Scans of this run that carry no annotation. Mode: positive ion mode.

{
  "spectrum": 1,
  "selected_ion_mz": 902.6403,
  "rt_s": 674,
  "m_z": [321.2538, 339.2683, 340.2716, 357.2774, 358.2826, 492.3111, 493.3134, 494.3147, 510.3199, 867.5992],
  "rel_int": [3, 14, 5, 6, 3, 100, 30, 5, 5, 3]
}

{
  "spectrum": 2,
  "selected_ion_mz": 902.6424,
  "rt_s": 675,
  "m_z": [215.1815, 321.2584, 339.2681, 340.2728, 357.2800, 492.3109, 493.3159, 494.3175, 510.3235, 848.5821],
  "rel_int": [4, 6, 17, 3, 8, 100, 36, 8, 6, 3]
}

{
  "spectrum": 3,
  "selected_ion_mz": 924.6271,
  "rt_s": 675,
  "m_z": [381.2920, 493.3329, 532.3055, 533.3078, 922.0074, 922.5786, 923.0143],
  "rel_int": [20, 18, 76, 19, 100, 25, 21]
}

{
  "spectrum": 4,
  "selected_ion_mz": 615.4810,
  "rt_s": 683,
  "m_z": [317.2076, 329.2417, 335.2211, 336.2280, 337.2326, 339.2507, 595.4363, 596.4300, 613.4074, 613.4428],
  "rel_int": [21, 66, 100, 23, 57, 17, 26, 21, 17, 49]
}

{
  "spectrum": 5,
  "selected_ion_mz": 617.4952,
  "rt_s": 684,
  "m_z": [335.2161, 337.2365, 393.9662, 413.9829, 455.9897, 475.9885, 477.9915, 540.0055, 558.0204, 615.4576],
  "rel_int": [52, 35, 37, 22, 25, 37, 43, 100, 29, 75]
}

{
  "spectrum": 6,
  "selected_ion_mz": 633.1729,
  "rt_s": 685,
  "m_z": [223.0638, 225.0436, 299.0676, 301.0592, 355.0777, 356.0672, 357.0665, 361.0287, 362.0290, 373.0927],
  "rel_int": [45, 31, 35, 100, 35, 53, 88, 43, 37, 30]
}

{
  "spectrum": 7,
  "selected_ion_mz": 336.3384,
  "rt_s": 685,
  "m_z": [95.0497, 98.0594, 140.1026, 154.1190, 196.1701, 210.1820, 221.8839, 241.1234, 266.2512, 281.2657],
  "rel_int": [20, 58, 100, 47, 41, 27, 25, 21, 29, 30]
}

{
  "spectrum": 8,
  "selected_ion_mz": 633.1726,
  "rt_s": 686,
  "m_z": [223.0647, 225.0453, 285.0116, 287.0053, 299.0580, 301.0605, 355.0713, 356.0717, 357.0695, 358.0629],
  "rel_int": [75, 57, 37, 49, 55, 54, 65, 61, 100, 35]
}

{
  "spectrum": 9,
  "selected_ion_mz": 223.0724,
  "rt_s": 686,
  "m_z": [132.9591, 140.9543, 155.9736, 169.0352, 189.0225, 191.0022, 207.0322, 209.0120, 210.0117, 214.9836],
  "rel_int": [11, 12, 29, 40, 12, 63, 59, 100, 37, 20]
}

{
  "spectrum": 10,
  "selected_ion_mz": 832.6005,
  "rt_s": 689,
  "m_z": [262.2513, 280.2662, 313.2742, 314.2799, 360.2288, 404.3209, 422.3267, 654.4885, 672.4947, 673.5017],
  "rel_int": [22, 11, 100, 14, 24, 7, 21, 10, 21, 10]
}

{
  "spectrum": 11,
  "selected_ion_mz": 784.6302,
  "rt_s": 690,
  "m_z": [149.1342, 184.0735, 195.1392, 339.2742, 357.2784, 358.2801, 362.2997, 617.4733, 713.5636, 767.5847],
  "rel_int": [5, 32, 7, 5, 100, 29, 5, 9, 4, 5]
}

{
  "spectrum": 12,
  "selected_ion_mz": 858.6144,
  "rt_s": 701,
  "m_z": [262.2527, 280.2632, 339.2889, 340.3000, 360.2283, 404.3100, 422.3302, 680.5157, 698.5184, 699.5137],
  "rel_int": [30, 18, 100, 15, 19, 12, 33, 10, 23, 13]
}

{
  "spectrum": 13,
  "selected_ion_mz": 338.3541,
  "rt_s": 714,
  "m_z": [93.0682, 97.0632, 97.0993, 100.0752, 107.0855, 109.1001, 111.0799, 121.0998, 135.1160, 149.1317],
  "rel_int": [46, 70, 58, 74, 72, 73, 50, 100, 73, 77]
}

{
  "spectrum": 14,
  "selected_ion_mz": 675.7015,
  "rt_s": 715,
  "m_z": [97.1008, 135.1179, 184.0728, 184.1701, 185.0742, 303.3047, 321.3151, 322.3155, 338.3419, 339.3442],
  "rel_int": [5, 6, 100, 6, 7, 12, 19, 6, 52, 12]
}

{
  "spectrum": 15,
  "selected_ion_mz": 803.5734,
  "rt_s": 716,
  "m_z": [171.0064, 184.0727, 301.1394, 302.1437, 413.2657, 414.2699, 415.2657],
  "rel_int": [3, 2, 14, 2, 100, 27, 3]
}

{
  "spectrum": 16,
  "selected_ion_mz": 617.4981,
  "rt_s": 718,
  "m_z": [335.2183, 336.2238, 337.2333, 339.2489, 393.9738, 455.9863, 475.9904, 477.9968, 540.0102, 558.0200],
  "rel_int": [80, 17, 27, 27, 18, 27, 19, 21, 100, 52]
}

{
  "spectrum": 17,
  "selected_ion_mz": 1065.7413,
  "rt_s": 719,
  "m_z": [186.0769, 204.0869, 264.2691, 265.2733, 282.2797, 502.5075, 503.5126, 520.5087, 521.5129, 682.5630],
  "rel_int": [16, 99, 100, 28, 17, 21, 13, 67, 30, 13]
}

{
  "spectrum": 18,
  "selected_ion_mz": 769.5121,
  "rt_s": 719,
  "m_z": [117.0713, 142.0853, 161.1355, 184.0690, 313.2780, 362.3054, 363.3020, 491.2562, 492.2745, 519.2842],
  "rel_int": [14, 19, 17, 17, 16, 100, 17, 92, 20, 50]
}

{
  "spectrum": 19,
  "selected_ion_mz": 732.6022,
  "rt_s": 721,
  "m_z": [158.0762, 203.1389, 215.1784, 229.1933, 304.1868, 321.2557, 339.2673, 340.2726, 414.3006, 415.3054],
  "rel_int": [9, 8, 19, 11, 9, 17, 50, 15, 100, 29]
}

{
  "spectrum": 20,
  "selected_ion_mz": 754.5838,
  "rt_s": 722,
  "m_z": [184.0744, 190.9063, 454.2978],
  "rel_int": [32, 23, 100]
}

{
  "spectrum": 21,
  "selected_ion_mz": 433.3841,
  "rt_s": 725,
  "m_z": [151.0745, 152.0815, 164.0823, 165.0895, 177.0893, 189.0891, 191.1067, 192.1084, 203.1038, 205.1246],
  "rel_int": [39, 6, 18, 6, 8, 15, 100, 16, 5, 10]
}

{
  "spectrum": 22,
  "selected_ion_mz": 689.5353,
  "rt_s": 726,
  "m_z": [145.0134, 239.2332, 301.2421, 435.2421, 575.5070, 576.5036],
  "rel_int": [41, 41, 36, 35, 100, 81]
}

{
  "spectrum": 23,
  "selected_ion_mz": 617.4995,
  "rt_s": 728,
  "m_z": [335.2178, 336.2198, 339.2509, 393.9709, 413.9798, 455.9853, 475.9931, 477.9872, 540.0076, 558.0185],
  "rel_int": [54, 21, 57, 36, 21, 21, 37, 47, 100, 52]
}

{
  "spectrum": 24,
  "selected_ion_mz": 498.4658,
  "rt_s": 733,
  "m_z": [184.0711, 184.8872, 196.2053, 197.2088, 208.2060, 209.2124, 226.2120, 480.4369],
  "rel_int": [3, 3, 26, 3, 100, 17, 7, 4]
}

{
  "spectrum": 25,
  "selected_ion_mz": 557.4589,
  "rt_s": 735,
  "m_z": [121.1021, 171.1116],
  "rel_int": [100, 100]
}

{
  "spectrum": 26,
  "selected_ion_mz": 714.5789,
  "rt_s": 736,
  "m_z": [250.2560, 262.2524, 263.2534, 264.2637, 272.2547, 280.2639, 435.2662, 516.4786, 518.4863, 534.4926],
  "rel_int": [23, 100, 28, 14, 5, 21, 6, 13, 12, 6]
}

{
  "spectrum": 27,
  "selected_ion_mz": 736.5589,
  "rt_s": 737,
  "m_z": [184.0706, 233.1083, 265.2595, 282.2747, 283.2829, 300.2913, 482.3023, 537.5089, 554.5099, 572.5191],
  "rel_int": [48, 22, 38, 66, 24, 57, 26, 31, 100, 28]
}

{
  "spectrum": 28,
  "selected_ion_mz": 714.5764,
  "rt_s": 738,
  "m_z": [245.2291, 250.2519, 262.2525, 263.2552, 264.2625, 272.2575, 280.2638, 516.4773, 517.4823, 534.4863],
  "rel_int": [5, 12, 100, 23, 4, 5, 10, 13, 4, 8]
}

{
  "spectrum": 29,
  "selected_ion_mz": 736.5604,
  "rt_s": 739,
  "m_z": [161.1323, 264.2657, 282.2820, 320.2397, 342.2765, 482.3168, 554.5115, 555.5121, 572.5186, 574.4760],
  "rel_int": [30, 28, 100, 31, 41, 36, 61, 36, 24, 30]
}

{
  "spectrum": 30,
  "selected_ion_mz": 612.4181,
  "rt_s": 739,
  "m_z": [182.0492, 184.0468, 194.0498, 196.0666, 250.1116, 496.3139, 544.3323, 545.3403, 556.3307, 557.3216],
  "rel_int": [100, 6, 20, 17, 26, 7, 33, 9, 28, 8]
}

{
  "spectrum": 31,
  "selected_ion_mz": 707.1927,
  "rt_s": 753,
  "m_z": [134.9801, 184.0695, 226.0530, 284.8233, 355.0684, 357.0705, 575.5067, 576.5060, 597.4843, 705.4548],
  "rel_int": [84, 100, 41, 33, 62, 49, 77, 34, 42, 53]
}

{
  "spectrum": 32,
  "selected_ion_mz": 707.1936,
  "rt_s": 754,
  "m_z": [225.0402, 299.0600, 355.0662, 356.0703, 357.0743, 358.0716, 359.0316, 373.1030, 575.5055, 576.5118],
  "rel_int": [84, 100, 62, 90, 89, 81, 85, 69, 77, 66]
}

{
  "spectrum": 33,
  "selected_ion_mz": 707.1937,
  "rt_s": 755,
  "m_z": [167.0559, 223.0649, 285.0110, 299.0646, 300.0619, 301.0598, 355.0716, 356.0720, 357.0683, 361.0274],
  "rel_int": [36, 48, 35, 55, 45, 51, 65, 56, 100, 46]
}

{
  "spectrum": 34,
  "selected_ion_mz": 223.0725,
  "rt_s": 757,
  "m_z": [114.9479, 132.9628, 140.9511, 155.9723, 164.9874, 169.0339, 190.9976, 207.0352, 209.0112],
  "rel_int": [24, 47, 27, 100, 24, 37, 67, 56, 89]
}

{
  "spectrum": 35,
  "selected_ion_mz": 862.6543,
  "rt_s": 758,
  "m_z": [252.2677, 264.2686, 265.2715, 282.2781, 490.4987, 502.4975, 503.5033, 520.5076, 521.5102, 844.6087],
  "rel_int": [10, 100, 18, 15, 4, 9, 4, 32, 11, 4]
}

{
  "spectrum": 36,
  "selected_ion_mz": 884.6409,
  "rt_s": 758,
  "m_z": [164.1563, 284.8156, 323.2727, 341.2812, 357.2798, 358.2849, 365.1071, 372.2184, 494.3265, 495.3313],
  "rel_int": [4, 4, 7, 13, 17, 10, 4, 4, 100, 39]
}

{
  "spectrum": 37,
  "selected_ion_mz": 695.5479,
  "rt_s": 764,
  "m_z": [117.0926, 117.9528, 171.0807, 190.8995, 312.2925, 337.2661, 395.2524, 396.2512, 693.5295],
  "rel_int": [92, 87, 86, 95, 87, 93, 99, 100, 91]
}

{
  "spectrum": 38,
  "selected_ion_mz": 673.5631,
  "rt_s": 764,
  "m_z": [145.0993, 184.0741, 227.1431, 245.1531, 309.2573, 310.2614, 337.2534, 338.2566, 355.2622, 356.2707],
  "rel_int": [11, 18, 11, 20, 61, 9, 39, 9, 100, 27]
}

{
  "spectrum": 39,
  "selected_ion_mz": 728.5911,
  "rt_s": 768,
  "m_z": [134.1066, 184.0743, 259.2439, 272.2578, 276.2675, 277.2733, 294.2764, 368.3174, 530.4955, 548.5109],
  "rel_int": [7, 26, 21, 28, 100, 27, 7, 18, 13, 15]
}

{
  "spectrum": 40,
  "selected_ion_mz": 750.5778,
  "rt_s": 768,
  "m_z": [107.0864, 151.1478, 184.0727, 205.1546, 284.8206, 448.7134, 709.3612, 747.5217],
  "rel_int": [63, 62, 90, 65, 60, 60, 100, 77]
}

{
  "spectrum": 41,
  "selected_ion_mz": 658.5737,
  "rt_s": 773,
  "m_z": [149.1348, 163.1483, 201.1615, 215.1771, 247.1683, 261.1879, 265.2621, 357.2809, 358.2827, 359.2892],
  "rel_int": [15, 14, 16, 12, 12, 11, 10, 100, 40, 8]
}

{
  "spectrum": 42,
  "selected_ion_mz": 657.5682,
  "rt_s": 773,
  "m_z": [133.1002, 135.1143, 147.1151, 201.1651, 215.1814, 247.1711, 247.2447, 261.1846, 357.2797, 358.2809],
  "rel_int": [8, 8, 13, 15, 14, 15, 7, 30, 100, 26]
}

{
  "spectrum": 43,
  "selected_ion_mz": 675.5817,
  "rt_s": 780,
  "m_z": [184.0727, 195.1372, 215.1794, 221.1561, 222.1519, 275.2023, 339.2608, 357.2793, 358.2836, 359.2820],
  "rel_int": [31, 11, 10, 8, 9, 10, 9, 100, 19, 9]
}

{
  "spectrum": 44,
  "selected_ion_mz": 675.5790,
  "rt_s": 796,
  "m_z": [149.1307, 215.1793, 247.1674, 261.1857, 265.2520, 275.2014, 311.2726, 339.2698, 357.2782, 358.2834],
  "rel_int": [6, 8, 7, 6, 7, 8, 8, 13, 100, 26]
}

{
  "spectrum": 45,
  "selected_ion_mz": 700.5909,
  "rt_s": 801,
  "m_z": [184.0738, 185.0693, 252.2708, 264.2186, 264.2686, 265.2693, 282.2766, 385.3248, 502.4933, 520.5123],
  "rel_int": [40, 5, 12, 4, 100, 11, 9, 5, 6, 12]
}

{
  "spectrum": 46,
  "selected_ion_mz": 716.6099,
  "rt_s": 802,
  "m_z": [135.1137, 191.1392, 213.1679, 241.1964, 252.1605, 323.2728, 341.2863, 342.2833, 416.3162, 417.3209],
  "rel_int": [17, 12, 13, 14, 14, 38, 50, 17, 100, 32]
}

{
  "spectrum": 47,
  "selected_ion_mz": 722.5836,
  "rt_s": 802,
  "m_z": [149.0047, 184.0745, 187.1481, 408.9723, 418.3206, 597.3893],
  "rel_int": [100, 77, 76, 74, 79, 85]
}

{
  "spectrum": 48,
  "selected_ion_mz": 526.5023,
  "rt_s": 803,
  "m_z": [135.1163, 190.8996, 224.2363, 225.2384, 236.2366, 237.2441, 254.2430, 255.2514, 283.1562],
  "rel_int": [4, 6, 29, 4, 100, 23, 12, 3, 3]
}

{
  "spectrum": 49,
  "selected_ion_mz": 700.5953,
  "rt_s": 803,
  "m_z": [184.0737, 252.2686, 264.2679, 265.2731, 266.2735, 282.2797, 283.2867, 502.4968, 520.5102, 521.5165],
  "rel_int": [10, 14, 100, 18, 3, 16, 4, 5, 5, 3]
}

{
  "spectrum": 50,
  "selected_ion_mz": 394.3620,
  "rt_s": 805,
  "m_z": [106.0650, 107.9652, 134.0943, 136.0984, 251.1676, 322.2504, 323.2579, 324.2599],
  "rel_int": [18, 16, 56, 15, 22, 100, 17, 14]
}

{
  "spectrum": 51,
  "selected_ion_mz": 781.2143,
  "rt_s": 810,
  "m_z": [184.0765, 223.0639, 299.0589, 301.0546, 355.0688, 356.0729, 357.0713, 360.0258, 361.0193, 430.0842],
  "rel_int": [52, 52, 47, 55, 94, 78, 100, 46, 39, 37]
}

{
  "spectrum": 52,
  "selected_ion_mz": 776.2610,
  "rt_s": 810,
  "m_z": [223.0630, 225.0431, 285.0083, 299.0610, 355.0687, 356.0687, 359.0251, 360.0270, 371.0987, 429.0833],
  "rel_int": [23, 17, 27, 51, 100, 28, 43, 15, 24, 16]
}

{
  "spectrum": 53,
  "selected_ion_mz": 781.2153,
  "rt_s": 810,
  "m_z": [223.0617, 299.0620, 300.0590, 301.0604, 355.0700, 356.0709, 357.0663, 358.0662, 359.0303, 361.0272],
  "rel_int": [58, 78, 32, 67, 94, 66, 100, 55, 52, 57]
}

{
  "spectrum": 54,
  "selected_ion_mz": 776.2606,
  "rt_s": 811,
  "m_z": [223.0642, 225.0430, 285.0096, 299.0618, 300.0611, 355.0706, 356.0716, 359.0291, 371.1012, 429.0888],
  "rel_int": [44, 19, 24, 67, 19, 100, 39, 46, 30, 24]
}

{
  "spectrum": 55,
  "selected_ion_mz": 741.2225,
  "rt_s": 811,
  "m_z": [167.0555, 225.0442, 239.0954, 299.0622, 300.0628, 344.9761, 355.0708, 359.0302, 360.0317, 415.0355],
  "rel_int": [34, 26, 32, 100, 24, 17, 15, 60, 15, 27]
}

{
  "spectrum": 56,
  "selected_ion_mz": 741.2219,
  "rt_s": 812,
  "m_z": [167.0555, 225.0435, 239.0955, 281.0508, 299.0627, 300.0632, 344.9761, 359.0292, 360.0296, 415.0380],
  "rel_int": [51, 27, 39, 17, 100, 28, 19, 54, 19, 21]
}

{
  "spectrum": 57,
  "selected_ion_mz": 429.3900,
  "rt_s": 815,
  "m_z": [121.0967, 137.0947, 149.0979, 163.1122, 165.0913, 166.0947, 175.1082, 177.0910, 191.1059, 205.1197],
  "rel_int": [8, 9, 21, 11, 100, 10, 11, 23, 27, 22]
}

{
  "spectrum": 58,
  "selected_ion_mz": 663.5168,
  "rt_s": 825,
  "m_z": [128.0314, 334.2322, 403.2542, 421.2682, 422.2727, 439.2019, 495.2675, 576.4604, 577.4647, 645.4856],
  "rel_int": [17, 11, 16, 100, 18, 12, 16, 93, 43, 19]
}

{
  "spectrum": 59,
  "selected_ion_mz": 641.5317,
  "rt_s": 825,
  "m_z": [106.0509, 145.0595, 237.2202, 238.2253, 266.2498, 267.2512, 294.2421, 312.2565, 381.2794, 399.2838],
  "rel_int": [9, 35, 100, 23, 47, 9, 32, 20, 20, 16]
}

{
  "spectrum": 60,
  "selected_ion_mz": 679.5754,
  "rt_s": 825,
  "m_z": [107.0871, 113.0587, 121.0995, 185.1304, 223.1703, 245.2252, 283.2412, 301.2540, 302.2593, 319.2629],
  "rel_int": [11, 37, 13, 12, 14, 12, 11, 100, 26, 38]
}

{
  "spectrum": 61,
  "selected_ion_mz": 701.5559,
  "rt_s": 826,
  "m_z": [125.0224, 323.2533, 401.2668, 402.2701, 403.2732, 599.5002],
  "rel_int": [3, 7, 100, 24, 2, 4]
}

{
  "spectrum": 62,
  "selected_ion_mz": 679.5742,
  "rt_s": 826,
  "m_z": [95.0486, 113.0590, 135.1158, 205.1593, 219.2130, 245.2254, 283.2448, 301.2532, 302.2556, 319.2640],
  "rel_int": [17, 49, 16, 10, 17, 13, 10, 100, 14, 26]
}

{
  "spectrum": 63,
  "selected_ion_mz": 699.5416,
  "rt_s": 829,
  "m_z": [117.0674, 184.0735, 321.2412, 322.2489, 401.2686, 402.2706, 403.2773, 415.2368, 452.3579, 641.5046],
  "rel_int": [4, 3, 27, 4, 100, 16, 6, 4, 3, 7]
}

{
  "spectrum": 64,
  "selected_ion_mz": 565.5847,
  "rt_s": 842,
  "m_z": [281.2927, 282.2799, 283.2841, 299.3048, 300.3084, 309.3225, 310.2705, 310.3100, 311.3141, 327.3391],
  "rel_int": [7, 100, 32, 12, 6, 9, 5, 96, 22, 11]
}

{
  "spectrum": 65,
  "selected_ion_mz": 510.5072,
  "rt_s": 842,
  "m_z": [196.2069, 208.2066, 209.2085, 222.2276, 226.2156, 236.2361, 237.2399, 254.2424, 264.2674, 283.2646],
  "rel_int": [10, 100, 29, 5, 15, 43, 8, 6, 24, 12]
}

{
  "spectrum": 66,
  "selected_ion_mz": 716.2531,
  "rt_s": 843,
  "m_z": [167.0516, 237.0810, 285.0101, 299.0597, 355.0723, 356.0717, 359.0298, 360.0297, 429.0880, 430.0882],
  "rel_int": [21, 100, 39, 35, 83, 43, 32, 29, 21, 21]
}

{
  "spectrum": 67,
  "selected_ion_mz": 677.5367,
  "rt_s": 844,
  "m_z": [244.2190, 348.2507, 435.2887, 436.2916, 437.2776, 572.4734, 590.4742, 591.4912, 659.4800, 675.5522],
  "rel_int": [23, 61, 100, 31, 27, 53, 70, 39, 36, 26]
}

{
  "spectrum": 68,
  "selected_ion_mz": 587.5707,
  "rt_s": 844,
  "m_z": [209.0715, 329.9606, 413.9791, 455.9861, 475.9890, 540.0495, 558.0108, 559.0189, 586.0503],
  "rel_int": [14, 15, 17, 19, 25, 14, 100, 16, 35]
}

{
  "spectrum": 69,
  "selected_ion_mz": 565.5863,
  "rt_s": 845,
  "m_z": [281.2957, 282.2802, 283.2804, 299.3069, 300.3112, 309.3279, 310.3115, 311.3145, 327.3379, 328.3434],
  "rel_int": [12, 100, 18, 14, 4, 14, 89, 24, 13, 5]
}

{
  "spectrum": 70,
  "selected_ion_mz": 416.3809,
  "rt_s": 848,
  "m_z": [105.0704, 119.0829, 150.0645, 151.0748, 152.0801, 164.0866, 176.0820, 177.0901, 191.1061, 192.1082],
  "rel_int": [7, 27, 31, 100, 14, 7, 6, 15, 36, 9]
}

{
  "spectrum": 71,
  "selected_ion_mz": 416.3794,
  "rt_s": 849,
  "m_z": [119.0847, 122.0717, 123.0800, 150.0671, 151.0748, 152.0794, 164.0830, 177.0914, 191.1066, 192.1090],
  "rel_int": [3, 4, 4, 25, 100, 11, 5, 8, 23, 3]
}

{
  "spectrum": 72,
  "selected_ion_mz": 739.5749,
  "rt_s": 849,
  "m_z": [105.0706, 175.1376, 425.1707, 461.2847, 462.2962, 637.5166],
  "rel_int": [12, 14, 11, 100, 16, 13]
}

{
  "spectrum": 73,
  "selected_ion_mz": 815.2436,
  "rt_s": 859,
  "m_z": [167.0549, 239.0943, 285.0062, 299.0623, 300.0658, 355.0726, 356.0740, 359.0285, 415.0355, 416.0368],
  "rel_int": [62, 97, 35, 87, 29, 100, 39, 46, 25, 27]
}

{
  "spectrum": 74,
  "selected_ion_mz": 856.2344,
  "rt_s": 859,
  "m_z": [223.0668, 299.0617, 301.0604, 355.0709, 356.0716, 357.0688, 358.0679, 359.0256, 361.0296, 373.0997],
  "rel_int": [30, 48, 34, 100, 70, 87, 42, 40, 68, 37]
}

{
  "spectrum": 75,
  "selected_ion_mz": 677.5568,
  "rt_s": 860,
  "m_z": [125.0166, 295.2645, 321.2406, 377.2657, 378.2686, 379.2751, 401.2634, 402.2648, 575.5015, 675.5148],
  "rel_int": [5, 4, 13, 100, 25, 5, 9, 6, 5, 14]
}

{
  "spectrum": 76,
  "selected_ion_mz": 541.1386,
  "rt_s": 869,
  "m_z": [167.0502, 238.2519, 256.2639, 268.0135, 283.2696, 284.3005, 309.2776, 311.2957, 312.2960],
  "rel_int": [17, 15, 100, 14, 44, 29, 16, 42, 15]
}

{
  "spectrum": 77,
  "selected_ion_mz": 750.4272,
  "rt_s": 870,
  "m_z": [243.1768, 415.2187, 653.3173, 709.3204, 709.3788, 710.2957, 710.3854, 711.3777, 712.3809],
  "rel_int": [3, 3, 3, 14, 100, 3, 51, 52, 18]
}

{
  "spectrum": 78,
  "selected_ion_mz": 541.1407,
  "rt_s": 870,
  "m_z": [167.0547, 256.2675, 257.2645, 282.2816, 283.2702, 284.2929, 300.0687, 301.0556, 311.2909, 312.2956],
  "rel_int": [19, 61, 27, 24, 62, 69, 25, 32, 100, 38]
}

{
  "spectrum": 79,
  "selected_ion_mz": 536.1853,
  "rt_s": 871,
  "m_z": [149.0418, 167.0556, 225.0402, 239.0943, 281.0522, 282.2791, 299.0633, 300.0626, 344.9773, 359.0314],
  "rel_int": [25, 48, 15, 16, 21, 26, 100, 40, 19, 17]
}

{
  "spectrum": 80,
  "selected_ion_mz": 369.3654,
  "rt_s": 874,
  "m_z": [107.0856, 109.1000, 119.0863, 121.1014, 133.1010, 135.1150, 147.1166, 161.1318, 175.1484, 215.1785],
  "rel_int": [27, 45, 42, 24, 41, 37, 100, 78, 33, 26]
}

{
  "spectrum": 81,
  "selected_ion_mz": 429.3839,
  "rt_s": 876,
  "m_z": [136.0876, 137.0961, 149.0949, 164.0839, 165.0904, 175.1126, 177.0920, 191.1050, 201.1290, 205.1219],
  "rel_int": [6, 10, 7, 20, 100, 7, 17, 10, 7, 18]
}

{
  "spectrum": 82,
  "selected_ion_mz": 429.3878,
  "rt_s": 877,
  "m_z": [137.0956, 149.0947, 163.1126, 164.0817, 165.0903, 166.0948, 177.0899, 191.1069, 205.1208, 219.1373],
  "rel_int": [7, 10, 10, 17, 100, 12, 12, 12, 18, 9]
}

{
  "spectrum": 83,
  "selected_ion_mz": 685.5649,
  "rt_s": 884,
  "m_z": [195.0724, 321.2433, 323.2597, 385.2764, 401.2726, 402.2668, 575.4963, 625.5165, 682.5291, 683.5281],
  "rel_int": [44, 51, 100, 40, 56, 63, 38, 39, 54, 80]
}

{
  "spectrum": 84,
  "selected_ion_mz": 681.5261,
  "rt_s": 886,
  "m_z": [105.0683, 147.1193, 175.1516, 203.1811, 321.2354, 385.2788, 401.2657, 402.2698, 403.2590, 621.4861],
  "rel_int": [6, 4, 6, 4, 12, 5, 100, 19, 6, 10]
}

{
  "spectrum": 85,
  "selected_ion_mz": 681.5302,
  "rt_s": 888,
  "m_z": [113.0556, 125.0208, 299.2364, 401.2652, 402.2130, 402.2730, 403.2731],
  "rel_int": [2, 2, 3, 100, 2, 25, 3]
}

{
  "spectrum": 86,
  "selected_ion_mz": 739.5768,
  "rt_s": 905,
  "m_z": [377.2654, 401.2762, 417.2120],
  "rel_int": [100, 72, 50]
}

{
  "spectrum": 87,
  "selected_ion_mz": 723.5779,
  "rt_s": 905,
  "m_z": [361.2700, 445.2381, 445.2940, 446.2941, 607.3779, 653.5483, 663.5381, 685.4341, 721.5623],
  "rel_int": [39, 11, 100, 25, 7, 9, 13, 6, 7]
}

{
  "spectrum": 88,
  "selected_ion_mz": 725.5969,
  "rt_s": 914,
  "m_z": [280.1721, 392.9816, 542.8737, 685.4429, 686.4460, 723.5222],
  "rel_int": [34, 33, 68, 100, 34, 42]
}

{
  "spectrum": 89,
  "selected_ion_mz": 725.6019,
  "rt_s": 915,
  "m_z": [148.9987, 283.1571, 363.2876, 640.4884, 665.5395, 685.4347, 686.4517],
  "rel_int": [28, 31, 100, 28, 58, 51, 27]
}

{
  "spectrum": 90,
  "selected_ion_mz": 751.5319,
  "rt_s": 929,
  "m_z": [401.2679, 402.2715, 403.2766, 683.4376, 683.5223, 684.5247, 685.5192, 709.3823, 710.3872, 711.3578],
  "rel_int": [53, 22, 20, 8, 100, 53, 13, 8, 9, 4]
}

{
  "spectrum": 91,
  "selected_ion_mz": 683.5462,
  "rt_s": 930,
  "m_z": [125.0199, 401.2663, 402.2693, 403.2736],
  "rel_int": [5, 100, 24, 6]
}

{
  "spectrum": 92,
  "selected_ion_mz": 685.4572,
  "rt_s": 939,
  "m_z": [251.1209, 401.2689, 683.5250],
  "rel_int": [72, 88, 100]
}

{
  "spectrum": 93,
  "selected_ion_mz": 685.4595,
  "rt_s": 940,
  "m_z": [225.0482, 441.4940, 683.5248],
  "rel_int": [96, 100, 98]
}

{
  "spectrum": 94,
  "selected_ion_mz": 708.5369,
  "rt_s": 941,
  "m_z": [439.2012, 495.2668, 496.2691, 497.2803, 551.3274, 552.3295, 607.3906, 608.3907, 663.4551, 664.4629],
  "rel_int": [16, 100, 27, 10, 98, 42, 74, 40, 47, 28]
}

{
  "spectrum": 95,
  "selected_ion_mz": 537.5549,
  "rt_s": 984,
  "m_z": [256.2635, 281.2939, 282.2357, 282.2793, 283.2768, 284.3006, 299.3063, 311.2973, 381.8075],
  "rel_int": [12, 13, 7, 100, 17, 7, 14, 15, 3]
}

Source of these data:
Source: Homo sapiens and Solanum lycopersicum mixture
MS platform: maXis
Serum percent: 75
Material: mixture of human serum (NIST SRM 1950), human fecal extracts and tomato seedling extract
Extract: 70/30 methanol/water, SPE Oasis HLB
Dataset: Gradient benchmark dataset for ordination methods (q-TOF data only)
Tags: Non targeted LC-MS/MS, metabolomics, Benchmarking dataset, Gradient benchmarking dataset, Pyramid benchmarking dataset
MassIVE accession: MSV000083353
